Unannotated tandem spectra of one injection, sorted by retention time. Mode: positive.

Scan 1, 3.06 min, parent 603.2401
209.0462  0.21,
211.1608  0.09,
227.0564  0.16,
231.0609  0.10,
245.0670  0.28,
263.0795  0.29,
265.1459  0.09,
365.1299  0.14,
415.1615  1.00,
416.1649  0.11

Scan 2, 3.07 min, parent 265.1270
145.0630  0.23,
171.1039  0.25,
173.0598  0.30,
190.0547  0.23,
205.0871  0.30,
209.1148  1.00,
210.1163  0.22,
217.0833  0.45,
249.1462  0.38,
263.1267  0.24

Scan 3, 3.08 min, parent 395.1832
120.0833  0.23,
133.0635  0.22,
159.0450  0.21,
166.0585  0.23,
181.0445  0.27,
222.0122  0.26,
284.1188  0.22,
319.0885  0.22,
329.6649  0.24,
393.1834  1.00

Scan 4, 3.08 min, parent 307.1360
109.0640  0.46,
127.0420  0.52,
146.0723  0.50,
176.9937  0.50,
238.9974  0.48,
247.0843  0.50,
276.7874  0.56,
287.0553  0.57,
289.1356  0.56,
305.1332  1.00

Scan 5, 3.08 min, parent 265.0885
115.0516  0.40,
128.0601  0.25,
145.0633  0.26,
173.0581  0.51,
190.0604  0.26,
203.0685  0.32,
205.0827  1.00,
209.1155  0.53,
217.0830  0.27,
249.1441  0.29

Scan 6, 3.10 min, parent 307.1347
110.9795  0.26,
123.1132  0.29,
125.0621  0.28,
135.1125  0.28,
222.0922  0.26,
252.1671  0.40,
257.0755  0.28,
265.0693  0.37,
271.2027  0.44,
305.1331  1.00

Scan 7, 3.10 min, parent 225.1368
93.0736  0.06,
99.0393  0.10,
109.0630  0.06,
121.0991  0.08,
137.0963  0.09,
138.0938  0.08,
189.1217  0.06,
191.1393  0.08,
207.1350  1.00,
208.1399  0.10

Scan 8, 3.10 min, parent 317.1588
105.0312  0.23,
105.0683  0.15,
107.0474  1.00,
133.0630  0.23,
147.0782  0.20,
149.0570  0.65,
161.0921  0.11,
176.1137  0.15,
177.0883  0.19,
187.1102  0.11

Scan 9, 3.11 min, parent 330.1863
105.0323  0.18,
149.0582  1.00,
151.0710  0.17,
155.1045  0.10,
209.1076  0.11,
253.1395  0.10,
285.1050  0.27,
287.1274  0.14,
295.1948  0.10,
313.1787  0.10

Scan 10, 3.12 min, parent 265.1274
141.0869  0.46,
155.1032  0.36,
205.0826  0.53,
207.1374  0.35,
209.1148  0.95,
229.1436  0.80,
231.1349  0.42,
245.0706  0.36,
249.1456  1.00,
263.1239  0.90

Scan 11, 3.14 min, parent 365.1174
123.0801  0.62,
171.0713  0.64,
177.1071  0.53,
179.1014  0.75,
232.1047  0.53,
266.1160  0.55,
271.0719  0.60,
321.0940  0.51,
348.1319  0.60,
363.1736  1.00

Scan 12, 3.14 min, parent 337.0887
175.9105  0.16,
235.1283  0.18,
243.0812  0.21,
258.0950  0.16,
303.1921  0.17,
319.1565  0.16,
335.1463  0.17,
335.1805  1.00,
335.2158  0.42,
335.2914  0.18

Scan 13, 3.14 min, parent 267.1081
141.0870  0.43,
149.0987  0.44,
167.0387  0.41,
189.1244  0.46,
191.1030  0.85,
209.1153  0.89,
231.1336  0.62,
249.1444  1.00,
250.1477  0.34,
265.1373  0.90

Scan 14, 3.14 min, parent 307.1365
117.0677  0.50,
139.0323  0.59,
169.0360  0.61,
191.0724  0.52,
201.1194  0.66,
209.1088  0.52,
231.0941  0.57,
265.0888  0.52,
305.1310  1.00,
305.1665  0.75

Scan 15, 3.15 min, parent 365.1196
221.0417  0.31,
239.1112  0.31,
243.0962  0.42,
248.1387  1.00,
291.2011  0.30,
313.1739  0.30,
331.1431  0.30,
346.1242  0.39,
363.1702  0.35,
363.2056  0.39

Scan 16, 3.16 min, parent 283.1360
121.0264  0.52,
139.0417  0.65,
154.0749  0.54,
162.0808  0.72,
165.0864  0.54,
181.0645  0.57,
205.0690  0.63,
223.1424  0.63,
281.1340  1.00,
281.1746  0.54

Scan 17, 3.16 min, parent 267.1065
114.1009  0.36,
115.0757  0.39,
173.0585  0.41,
191.1053  0.60,
209.1232  0.37,
215.0586  0.37,
231.1344  0.47,
249.1468  0.64,
250.1037  0.36,
265.1398  1.00

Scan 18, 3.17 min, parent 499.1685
123.0404  0.41,
151.0374  0.32,
247.0651  0.35,
325.0930  0.24,
337.1023  1.00,
338.1028  0.43,
379.1259  0.24,
402.1464  0.25,
415.6704  0.25,
496.1687  0.24

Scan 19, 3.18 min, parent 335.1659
121.1030  0.22,
125.0577  0.22,
149.0580  0.46,
150.0609  1.00,
179.0066  0.25,
198.1531  0.23,
248.0630  0.24,
249.9014  0.23,
306.1419  0.28,
325.0966  0.23

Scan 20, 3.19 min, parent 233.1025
105.0294  0.65,
107.0789  0.53,
151.0203  0.53,
197.0036  0.55,
199.1096  0.51,
201.0662  0.55,
215.0587  0.57,
217.1113  1.00,
231.0594  0.76,
231.0964  0.76

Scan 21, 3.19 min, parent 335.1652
105.0308  0.37,
149.0598  1.00,
150.0634  0.51,
183.1023  0.33,
197.1328  0.30,
202.0990  0.29,
223.0890  0.27,
225.8712  0.27,
281.1876  0.33,
316.1541  0.26

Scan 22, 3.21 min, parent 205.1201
83.8850  0.11,
95.0849  0.13,
105.0314  0.16,
141.0580  0.10,
163.0238  0.12,
167.0592  0.11,
178.1173  1.00,
179.1219  0.28,
186.1088  0.11,
197.0211  0.14

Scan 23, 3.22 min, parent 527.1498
125.0573  0.09,
138.0280  0.04,
153.0530  0.09,
154.0594  0.05,
181.0477  1.00,
182.0508  0.09,
185.0789  0.19,
199.0577  0.13,
325.0892  0.05,
343.1010  0.19

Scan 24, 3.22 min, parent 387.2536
105.0335  0.08,
149.0507  0.06,
178.1192  0.09,
197.0155  0.07,
205.1285  1.00,
206.1325  0.13,
207.0954  0.06,
282.0817  0.25,
296.0718  0.06,
351.1730  0.07

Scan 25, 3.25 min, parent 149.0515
91.0515  0.02,
105.0323  1.00,
106.0340  0.11,
107.0418  0.03,
117.0526  0.02,
129.0713  0.02,
130.0095  0.03,
131.0826  0.03,
133.0566  0.03,
147.0302  0.02

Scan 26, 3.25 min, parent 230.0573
105.0317  0.29,
123.0514  0.11,
149.0577  1.00,
150.0600  0.19,
193.0506  0.12,
211.0644  0.13,
211.0951  0.78,
211.1347  0.16,
212.0961  0.34,
213.1030  0.16

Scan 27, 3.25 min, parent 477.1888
211.0745  0.17,
219.0818  0.08,
223.0729  0.16,
237.0885  0.24,
267.1534  0.10,
279.1360  0.52,
280.1385  0.11,
297.1462  1.00,
298.1499  0.19,
315.1583  0.12

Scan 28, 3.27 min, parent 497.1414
151.0371  1.00,
152.0433  0.12,
153.0530  0.28,
154.0579  0.09,
169.0471  0.52,
185.0786  0.34,
295.0789  0.24,
297.1594  0.10,
313.0889  0.32,
337.1055  0.12

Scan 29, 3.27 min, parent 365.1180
123.0404  0.25,
185.1120  0.28,
195.0975  1.00,
225.1120  0.36,
243.0982  0.29,
270.0972  0.27,
277.1109  0.25,
280.0851  0.26,
363.1414  0.28,
363.1752  0.66

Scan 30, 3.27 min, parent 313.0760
99.0433  0.08,
105.0331  0.58,
109.0298  0.07,
149.0583  1.00,
150.0653  0.07,
151.0357  0.14,
162.1390  0.08,
177.0864  0.24,
235.1648  0.08,
297.1572  0.11

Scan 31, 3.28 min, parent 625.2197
140.0468  0.21,
181.0478  1.00,
182.0527  0.20,
247.1327  0.16,
265.1407  0.61,
281.1327  0.10,
283.0799  0.10,
307.0825  0.10,
343.0998  0.63,
344.1113  0.10

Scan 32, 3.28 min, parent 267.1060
100.0789  0.54,
106.0875  0.54,
128.0615  1.00,
148.0808  0.48,
169.1188  0.52,
191.0422  0.54,
193.0815  0.54,
212.0690  0.56,
245.0436  0.67,
265.1370  0.79

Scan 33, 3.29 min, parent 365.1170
163.0771  0.35,
167.0593  0.35,
191.0736  0.33,
195.0972  0.82,
243.0958  0.42,
249.1257  0.53,
251.1234  0.77,
267.2101  0.35,
294.1360  0.33,
363.1756  1.00

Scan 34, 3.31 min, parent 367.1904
143.0865  0.04,
145.0649  0.04,
195.0972  0.06,
203.0951  0.03,
251.1235  0.13,
293.1348  0.03,
309.1642  0.11,
365.1331  1.00,
365.1898  0.14,
365.2247  0.05

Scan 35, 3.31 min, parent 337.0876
122.0742  0.07,
161.0927  0.07,
173.0768  0.07,
175.1125  0.07,
189.0906  0.07,
193.0479  0.09,
224.1087  0.08,
283.1848  0.07,
321.3185  0.07,
335.1800  1.00

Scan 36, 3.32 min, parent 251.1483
115.0372  0.67,
149.0962  1.00,
149.1374  0.67,
151.1067  0.60,
179.0650  1.00,
211.0605  0.74,
229.0780  0.62,
231.1121  0.71,
233.1490  0.69,
249.0690  0.67

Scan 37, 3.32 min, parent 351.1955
125.0131  0.52,
152.1069  0.50,
173.1395  0.56,
185.1362  0.58,
233.9772  0.50,
263.1178  0.52,
263.2081  0.60,
317.1693  0.62,
333.1989  0.67,
349.1968  1.00

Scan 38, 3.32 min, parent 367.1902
205.1221  0.04,
207.1039  0.04,
229.0704  0.03,
251.1239  0.17,
252.1286  0.09,
291.1508  0.04,
309.1623  0.12,
365.0626  0.03,
365.1329  1.00,
365.1862  0.08

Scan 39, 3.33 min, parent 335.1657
105.0310  0.67,
111.0402  0.27,
135.0789  0.38,
139.1471  0.35,
149.0576  1.00,
150.0618  0.82,
227.1277  0.32,
235.1251  0.28,
280.1195  0.31,
333.1682  0.37

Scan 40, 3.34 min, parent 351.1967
135.0783  0.18,
168.9920  0.18,
242.1211  0.21,
264.0991  0.19,
283.0708  0.21,
289.0833  0.18,
293.1310  0.45,
341.1486  0.17,
349.1598  0.29,
349.1953  1.00

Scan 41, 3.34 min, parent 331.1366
105.0321  0.24,
149.0573  1.00,
150.0604  0.11,
151.0746  0.21,
167.0797  0.08,
167.1440  0.09,
227.1082  0.12,
255.0987  0.12,
285.1096  0.10,
287.1220  0.16

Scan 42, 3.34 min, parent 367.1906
121.1029  0.03,
133.0268  0.03,
243.1010  0.05,
248.1317  0.03,
251.1222  0.15,
309.1629  0.09,
310.1683  0.04,
349.1939  0.03,
365.1332  1.00,
365.1918  0.16

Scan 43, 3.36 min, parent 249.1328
118.0420  0.63,
139.1143  0.67,
149.0574  0.63,
160.0514  1.00,
194.0713  0.65,
195.0586  0.67,
204.0339  0.67,
206.1323  0.65,
231.0850  0.65,
247.0878  0.93

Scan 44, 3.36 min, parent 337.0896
193.1280  0.13,
218.1074  0.14,
225.0789  0.15,
226.1161  0.12,
234.0746  0.13,
237.0773  0.13,
243.0842  0.13,
270.0450  0.13,
321.1688  0.19,
335.1798  1.00

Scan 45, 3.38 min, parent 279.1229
105.0325  0.28,
183.0888  0.24,
193.0838  0.25,
211.0737  1.00,
212.0800  0.25,
225.0880  0.37,
232.1693  0.22,
237.0829  0.31,
238.0917  0.22,
251.1043  0.28

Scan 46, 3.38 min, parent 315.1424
105.0321  0.20,
106.0384  0.14,
107.0468  0.09,
149.0578  1.00,
177.0895  0.11,
211.0735  0.21,
237.0873  0.09,
279.1357  0.72,
280.1372  0.26,
313.1601  0.30

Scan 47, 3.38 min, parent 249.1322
119.0790  0.59,
135.1195  0.61,
197.0714  0.61,
204.0482  0.61,
209.0667  0.80,
209.0973  0.61,
231.1304  0.61,
232.0759  0.63,
237.1232  0.68,
247.1278  1.00

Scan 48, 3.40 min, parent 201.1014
101.0582  0.61,
111.0421  0.89,
112.0460  0.11,
114.9393  0.06,
129.0524  1.00,
130.0541  0.15,
131.0622  0.07,
137.0955  0.08,
155.1055  0.18,
183.0974  0.26

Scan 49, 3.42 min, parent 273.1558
101.0564  0.30,
111.0419  1.00,
129.0539  0.92,
130.0580  0.28,
145.1223  0.18,
147.0641  0.32,
183.0981  0.62,
201.1091  0.86,
206.0724  0.18,
212.1239  0.26

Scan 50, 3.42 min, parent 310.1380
101.0580  0.11,
111.0427  0.24,
129.0525  0.12,
183.0989  0.07,
201.1104  0.80,
202.1138  0.11,
273.1680  1.00,
274.1699  0.23,
291.1784  0.81,
292.1803  0.17

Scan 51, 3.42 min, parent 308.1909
101.0576  0.05,
111.0429  0.09,
129.0522  0.18,
183.1022  0.12,
201.1106  1.00,
202.1142  0.16,
237.0554  0.03,
273.1678  0.54,
274.1699  0.06,
291.1750  0.07

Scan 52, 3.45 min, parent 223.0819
105.0319  1.00,
123.0764  0.71,
156.0704  0.46,
161.0943  0.69,
161.1340  0.48,
177.0975  0.51,
192.0933  0.46,
207.1006  0.59,
207.1371  0.71,
217.0546  0.46

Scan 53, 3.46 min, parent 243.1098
99.0433  0.18,
109.0989  0.16,
119.0824  0.16,
133.1002  0.32,
137.0942  0.14,
155.1042  1.00,
161.0943  0.29,
179.1017  0.29,
189.0863  0.15,
201.1085  0.26

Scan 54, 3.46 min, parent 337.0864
95.0888  0.30,
137.0794  0.31,
182.0250  0.30,
189.1288  0.39,
190.1528  0.33,
211.1117  0.32,
248.0974  0.35,
267.0086  0.31,
297.0428  0.56,
335.1818  1.00

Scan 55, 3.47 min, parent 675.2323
137.0569  0.08,
151.0370  1.00,
152.0402  0.12,
169.0482  0.11,
295.0749  0.07,
313.0890  0.79,
314.0941  0.07,
327.1558  0.13,
337.0991  0.12,
365.1323  0.21

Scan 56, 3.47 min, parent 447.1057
145.0637  0.26,
146.0312  0.23,
189.0518  0.26,
210.0637  0.18,
217.0471  0.80,
249.0736  1.00,
250.0724  0.18,
293.0590  0.26,
299.0869  0.17,
331.1146  0.77

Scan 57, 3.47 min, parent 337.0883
145.0265  0.19,
145.0577  0.18,
165.0890  0.21,
176.0371  0.25,
249.0942  0.17,
249.1476  0.19,
300.2222  0.18,
335.1457  0.20,
335.1815  1.00,
335.2622  0.19

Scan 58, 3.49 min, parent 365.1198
135.0779  0.67,
175.1125  0.60,
203.0214  0.58,
243.0982  1.00,
277.0839  0.60,
277.1382  0.64,
279.0612  0.71,
360.1867  0.60,
363.1395  0.78,
363.1769  0.87

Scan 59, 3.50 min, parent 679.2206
181.0471  0.14,
296.1060  0.09,
335.1813  0.28,
337.1021  0.73,
337.1986  0.11,
338.1041  0.22,
365.1330  1.00,
365.1902  0.10,
366.1316  0.22,
367.1424  0.10

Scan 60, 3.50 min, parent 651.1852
91.0629  0.06,
181.0500  0.08,
207.1040  0.07,
265.0985  0.09,
335.1835  0.21,
337.1017  1.00,
337.1960  0.08,
338.1066  0.25,
357.2120  0.06,
365.1310  0.10

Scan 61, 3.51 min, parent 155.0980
91.0542  0.17,
95.0843  0.83,
100.0803  0.19,
101.0555  0.17,
109.0630  0.22,
109.0997  1.00,
113.0575  0.39,
119.0825  0.38,
127.1109  0.34,
137.0939  0.68

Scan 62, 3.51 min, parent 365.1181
95.0519  0.41,
150.0615  0.37,
159.0752  0.39,
163.0694  0.49,
229.1025  0.41,
243.1040  0.44,
291.1474  0.43,
309.1792  0.39,
363.1762  0.93,
363.2148  1.00

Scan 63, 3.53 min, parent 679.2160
133.0887  0.08,
181.0488  0.09,
337.1028  0.27,
337.2030  0.09,
338.1035  0.21,
363.1761  0.12,
365.1333  1.00,
366.1351  0.23,
504.1706  0.07,
505.6826  0.08

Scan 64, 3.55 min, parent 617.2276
283.1607  0.71,
308.1801  1.00,
321.6997  0.71,
336.0962  0.78,
365.1254  0.78,
383.4503  0.73,
409.1173  0.68,
546.5720  0.80,
614.7394  0.90,
615.2425  0.71

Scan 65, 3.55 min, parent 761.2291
140.0444  0.19,
181.0488  1.00,
182.0460  0.21,
199.0556  0.13,
283.1680  0.29,
284.1667  0.16,
343.1020  0.44,
371.1584  0.17,
401.1559  0.18,
607.5349  0.15

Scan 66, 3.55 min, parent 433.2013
107.0474  0.34,
131.0462  0.15,
133.0619  0.15,
145.0605  0.11,
187.1089  0.29,
307.1660  1.00,
308.1677  0.30,
309.1732  0.12,
349.1761  0.25,
361.1758  0.37

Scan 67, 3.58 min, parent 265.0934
115.0519  0.28,
145.0614  0.23,
173.0580  0.78,
174.0622  0.22,
190.0615  0.33,
203.0661  0.22,
205.0836  1.00,
217.0837  0.40,
218.0846  0.14,
235.0968  0.19

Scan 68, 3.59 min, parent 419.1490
145.0629  0.38,
167.0686  0.33,
173.0570  0.37,
205.0836  1.00,
217.0832  0.60,
235.0946  0.54,
247.0942  0.26,
265.1057  0.52,
383.1448  0.29,
401.1575  0.34

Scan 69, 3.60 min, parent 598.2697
101.0658  0.21,
120.0573  0.21,
133.0578  0.21,
176.1106  0.23,
184.0699  1.00,
283.1112  0.33,
335.1312  0.24,
407.0412  0.23,
596.3000  0.22,
596.3451  0.28

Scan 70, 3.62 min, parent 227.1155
99.0418  0.13,
107.0446  0.13,
121.1013  0.28,
127.1081  0.12,
135.1150  0.56,
145.1006  0.16,
149.0575  0.26,
163.1094  1.00,
181.1200  0.48,
209.1160  0.79

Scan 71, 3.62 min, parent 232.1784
105.0325  0.11,
106.0847  1.00,
107.0851  0.08,
163.8270  0.09,
171.1359  0.44,
172.0453  0.08,
172.1418  0.08,
189.0988  0.08,
194.0686  0.09,
214.1774  0.11

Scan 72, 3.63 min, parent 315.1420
105.0315  0.22,
107.0471  0.16,
133.0625  0.15,
149.0572  1.00,
165.0638  0.15,
211.0732  0.26,
253.0849  0.17,
253.1222  0.19,
277.1193  0.53,
313.1581  0.25

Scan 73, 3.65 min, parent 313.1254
105.0317  0.48,
117.0720  0.10,
128.0637  0.11,
142.1037  0.09,
149.0569  1.00,
177.0898  0.15,
177.1654  0.10,
248.0662  0.12,
277.1248  0.15,
293.1942  0.10

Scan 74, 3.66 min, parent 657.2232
133.0674  0.10,
181.0480  1.00,
182.0490  0.22,
321.1488  0.20,
339.1555  0.08,
340.1619  0.08,
343.0995  0.51,
344.1046  0.08,
485.1686  0.10,
640.2509  0.09

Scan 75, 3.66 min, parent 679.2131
313.1881  0.05,
337.1026  0.37,
337.1874  0.07,
338.1049  0.13,
361.2367  0.05,
365.1332  1.00,
365.1881  0.12,
366.1345  0.28,
366.1924  0.05,
677.2302  0.05

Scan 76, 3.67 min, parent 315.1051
105.0318  0.51,
106.0343  0.11,
149.0577  1.00,
150.0614  0.20,
177.0896  0.18,
209.1158  0.09,
235.1101  0.09,
297.1026  0.10,
313.0580  0.09,
313.1614  0.26

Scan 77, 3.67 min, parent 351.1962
111.0801  0.14,
125.0933  0.24,
145.0338  0.17,
207.0711  0.14,
238.1132  0.14,
257.1474  0.14,
257.1952  0.14,
273.0428  0.15,
349.1595  0.50,
349.1946  1.00

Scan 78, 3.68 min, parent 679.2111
332.3999  0.05,
337.1041  0.52,
338.1065  0.11,
346.1910  0.05,
351.2029  0.06,
358.2124  0.05,
365.1320  1.00,
366.1353  0.11,
367.1387  0.07,
509.1837  0.06

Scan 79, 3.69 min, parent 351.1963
191.0834  0.18,
195.0955  0.27,
267.1523  0.21,
276.1033  0.16,
286.0752  0.22,
317.2030  0.17,
335.2162  0.15,
348.9820  0.15,
349.1577  0.37,
349.1965  1.00

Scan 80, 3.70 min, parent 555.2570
185.0839  0.14,
229.0712  0.24,
247.0821  0.23,
248.0869  0.13,
265.0884  0.11,
383.1730  1.00,
384.1725  0.38,
401.1809  0.74,
553.2058  0.14,
553.3284  0.15

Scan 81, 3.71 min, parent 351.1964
109.1004  0.13,
138.0705  0.12,
163.0720  0.13,
195.0967  0.17,
237.0345  0.12,
295.0294  0.13,
309.1479  0.12,
315.1968  0.14,
333.2631  0.13,
349.1945  1.00

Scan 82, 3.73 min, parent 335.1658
105.0320  0.44,
111.0471  0.36,
121.0374  0.21,
128.0660  0.22,
136.0850  0.24,
149.0562  0.68,
150.0602  1.00,
201.1110  0.30,
310.1171  0.22,
333.1647  0.66

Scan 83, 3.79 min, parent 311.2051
193.1561  0.41,
209.1150  0.37,
211.0723  0.43,
211.1655  1.00,
237.0872  0.47,
253.0835  0.34,
253.1191  0.32,
275.1967  0.46,
293.2078  0.32,
295.1325  0.41

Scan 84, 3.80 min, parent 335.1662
123.0407  0.20,
149.0573  1.00,
149.0938  0.29,
150.0611  0.51,
163.0720  0.21,
183.0931  0.21,
217.1191  0.20,
277.1491  0.21,
333.1642  0.64,
333.2033  0.44

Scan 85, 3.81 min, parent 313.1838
105.0312  0.39,
106.0363  0.14,
119.0833  0.12,
125.0944  0.12,
149.0570  1.00,
175.1414  0.11,
177.0854  0.11,
183.1319  0.10,
209.1134  0.30,
295.1852  0.12

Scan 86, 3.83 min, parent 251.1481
84.0708  0.52,
145.0607  1.00,
149.1302  0.55,
185.1092  0.57,
189.0535  0.55,
196.0678  0.59,
217.0457  0.89,
223.0770  0.57,
249.0739  0.55,
249.1411  0.75

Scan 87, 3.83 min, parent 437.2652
197.0062  0.30,
269.0775  0.34,
296.0964  1.00,
305.0690  0.26,
305.1005  0.55,
314.1064  0.89,
325.2004  0.26,
340.0839  0.33,
435.2303  0.63,
435.2678  0.53

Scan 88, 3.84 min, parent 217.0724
124.9865  0.58,
125.0954  0.62,
160.9992  0.62,
164.9893  0.55,
167.0720  0.55,
173.0244  0.62,
181.0873  0.55,
189.0959  0.62,
200.1055  1.00,
202.1327  0.60

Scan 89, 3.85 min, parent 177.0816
105.0319  1.00,
106.0357  0.09,
119.0827  0.06,
123.0418  0.31,
124.0528  0.03,
133.0750  0.04,
133.0987  0.06,
138.0961  0.04,
147.0351  0.06,
175.1467  0.06

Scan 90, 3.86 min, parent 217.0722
105.0317  1.00,
109.0987  0.33,
145.0983  0.36,
147.0278  0.38,
153.1262  0.39,
160.9904  0.47,
177.0991  0.39,
194.0824  0.41,
201.1131  0.59,
215.0906  0.50

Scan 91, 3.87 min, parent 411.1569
105.0323  0.05,
217.0815  1.00,
218.0846  0.16,
219.0886  0.04,
223.0776  0.12,
232.0847  0.06,
305.0586  0.06,
311.1208  0.10,
409.2157  0.04,
411.1612  0.07

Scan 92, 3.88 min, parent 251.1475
94.0602  0.61,
151.0740  0.50,
167.0721  0.61,
167.1003  0.55,
173.1291  0.52,
231.0729  0.52,
232.1358  0.55,
233.1174  0.52,
233.1485  0.59,
249.1449  1.00

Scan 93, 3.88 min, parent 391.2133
157.0850  0.15,
213.1087  0.17,
227.1282  0.13,
231.1188  0.15,
245.1343  0.34,
251.0454  0.15,
355.2076  0.27,
373.2190  1.00,
374.2174  0.23,
389.1864  0.15

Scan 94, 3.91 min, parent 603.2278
143.1031  0.06,
155.0909  0.05,
234.0381  0.06,
237.1140  0.05,
254.1622  0.05,
261.1069  0.25,
365.1331  1.00,
366.1394  0.21,
367.1382  0.08,
514.0823  0.06

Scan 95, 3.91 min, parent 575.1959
143.1040  0.08,
153.0943  0.07,
261.1057  0.33,
262.1060  0.08,
335.1806  0.09,
337.1025  1.00,
338.1074  0.12,
339.1054  0.07,
365.1291  0.14,
495.8239  0.07

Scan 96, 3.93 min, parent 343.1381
105.0318  0.48,
163.0735  1.00,
164.0753  0.09,
177.0889  0.07,
226.1221  0.07,
249.1852  0.10,
249.2103  0.07,
297.1332  0.07,
309.0594  0.08,
309.2011  0.10

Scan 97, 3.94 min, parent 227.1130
99.0453  0.43,
105.0321  0.42,
109.1006  0.31,
149.0553  1.00,
167.1003  0.30,
169.0696  0.27,
208.1037  0.38,
209.1507  0.55,
211.1290  0.32,
218.1221  0.30

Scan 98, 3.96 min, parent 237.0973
105.0317  0.39,
108.0790  0.08,
163.0732  1.00,
164.0763  0.10,
178.0860  0.06,
192.1391  0.19,
217.0985  0.08,
219.1505  0.08,
220.1278  0.07,
227.1068  0.08

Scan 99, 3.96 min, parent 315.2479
105.0314  0.16,
106.0363  0.07,
107.0489  0.10,
149.0578  1.00,
150.0591  0.15,
177.0896  0.07,
212.1938  0.07,
219.0921  0.04,
260.1913  0.05,
313.1610  0.09

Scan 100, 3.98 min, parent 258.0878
105.0320  0.44,
106.0364  0.04,
163.0735  1.00,
164.0765  0.09,
178.9978  0.05,
197.0093  0.03,
215.0208  0.03,
236.0856  0.05,
239.1258  0.42,
240.1288  0.12

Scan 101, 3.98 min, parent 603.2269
95.0837  0.03,
261.1069  0.38,
262.1082  0.08,
331.6605  0.03,
363.1801  0.04,
365.1332  1.00,
365.1859  0.04,
366.1365  0.38,
367.1329  0.04,
600.3184  0.06

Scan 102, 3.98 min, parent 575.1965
150.9786  0.07,
178.9992  0.05,
261.1086  0.27,
262.1096  0.12,
335.1843  0.07,
337.1017  1.00,
338.1065  0.24,
339.1035  0.06,
358.0805  0.08,
531.1733  0.05

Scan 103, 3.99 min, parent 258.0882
105.0317  0.45,
106.0345  0.06,
160.9895  0.03,
163.0730  1.00,
164.0774  0.10,
178.9997  0.03,
197.0107  0.04,
236.0872  0.02,
239.1257  0.27,
240.1276  0.09

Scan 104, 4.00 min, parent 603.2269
261.1066  0.21,
262.1135  0.07,
263.1048  0.04,
277.0917  0.03,
334.2216  0.03,
365.1342  1.00,
366.1383  0.25,
367.1390  0.06,
593.2467  0.03,
601.3027  0.03

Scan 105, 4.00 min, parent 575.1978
261.1064  0.38,
262.1095  0.10,
335.1734  0.09,
337.1017  1.00,
337.1596  0.05,
338.1053  0.23,
338.1952  0.05,
339.1071  0.08,
340.0685  0.05,
358.0773  0.07

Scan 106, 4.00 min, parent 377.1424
105.0320  0.11,
127.1092  0.05,
160.9900  0.06,
255.0472  0.05,
258.0985  1.00,
259.1003  0.16,
279.1229  0.06,
295.0799  0.12,
313.0944  0.12,
375.2100  0.06

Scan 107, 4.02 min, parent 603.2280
246.0317  0.06,
249.1099  0.06,
261.1085  0.19,
310.2254  0.07,
365.1339  1.00,
366.1394  0.31,
367.1418  0.07,
441.2777  0.05,
503.2938  0.07,
536.2562  0.06

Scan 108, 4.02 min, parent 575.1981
113.8377  0.05,
179.0119  0.05,
261.1072  0.26,
263.1145  0.06,
282.1619  0.06,
336.1875  0.06,
337.1026  1.00,
338.1055  0.26,
365.1388  0.07,
366.1402  0.07

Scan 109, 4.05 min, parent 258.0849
105.0315  0.30,
106.0354  0.07,
117.0891  0.17,
160.9890  0.07,
163.0731  1.00,
164.0769  0.13,
178.9980  0.08,
236.0854  0.09,
239.1263  0.89,
240.1295  0.20

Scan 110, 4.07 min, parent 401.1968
157.0845  1.00,
171.1013  0.35,
227.1268  0.59,
245.1400  0.47,
253.1017  0.29,
258.0993  0.29,
282.0639  0.40,
284.1216  0.30,
294.2139  0.49,
387.2417  0.55

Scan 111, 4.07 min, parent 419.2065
213.1101  0.44,
214.1119  0.11,
227.1262  0.43,
231.1201  0.23,
245.1342  0.34,
383.2047  0.24,
384.2036  0.10,
387.2325  0.20,
401.2155  1.00,
402.2169  0.18

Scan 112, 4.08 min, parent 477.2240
105.0320  0.31,
117.0895  0.26,
121.0965  0.06,
123.0419  0.07,
163.0732  0.91,
164.0759  0.14,
227.1210  0.06,
239.1252  1.00,
240.1285  0.15,
445.2408  0.09

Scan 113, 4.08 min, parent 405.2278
143.1075  0.11,
171.0999  0.15,
189.1086  0.19,
217.1418  0.67,
227.1262  0.32,
245.1361  0.77,
246.1395  0.13,
369.2225  0.32,
387.2350  1.00,
388.2391  0.15

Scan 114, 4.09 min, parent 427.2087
203.2425  0.71,
291.1967  0.93,
295.1817  0.74,
310.1182  0.67,
311.1542  0.95,
355.1709  0.71,
359.2499  1.00,
377.2227  0.86,
393.2228  0.71,
395.2483  0.69

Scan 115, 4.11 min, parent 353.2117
97.0276  0.30,
207.0983  0.29,
215.0529  0.38,
235.1436  0.33,
249.1539  0.30,
254.1338  0.33,
264.7685  0.30,
301.1532  0.32,
351.1761  0.46,
351.2118  1.00

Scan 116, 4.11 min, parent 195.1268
105.0314  1.00,
106.0356  0.15,
118.9705  0.06,
123.0416  0.27,
133.0590  0.07,
134.0217  0.06,
147.1123  0.06,
150.0981  0.09,
177.1247  0.06,
179.1104  0.06

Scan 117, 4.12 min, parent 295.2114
125.0961  0.13,
135.1156  0.19,
149.1295  0.21,
151.1072  0.14,
165.1241  0.16,
231.2089  0.21,
277.2124  1.00,
278.2142  0.17,
293.1700  0.13,
293.2031  0.17

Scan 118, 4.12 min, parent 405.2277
171.0991  0.09,
189.1098  0.06,
217.1416  0.11,
227.1270  0.23,
245.1368  0.21,
246.1406  0.05,
313.1984  0.05,
369.2237  0.20,
387.2354  1.00,
388.2376  0.21

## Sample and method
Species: Homo sapiens
Acquired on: maXis
Material: skin swab
Study: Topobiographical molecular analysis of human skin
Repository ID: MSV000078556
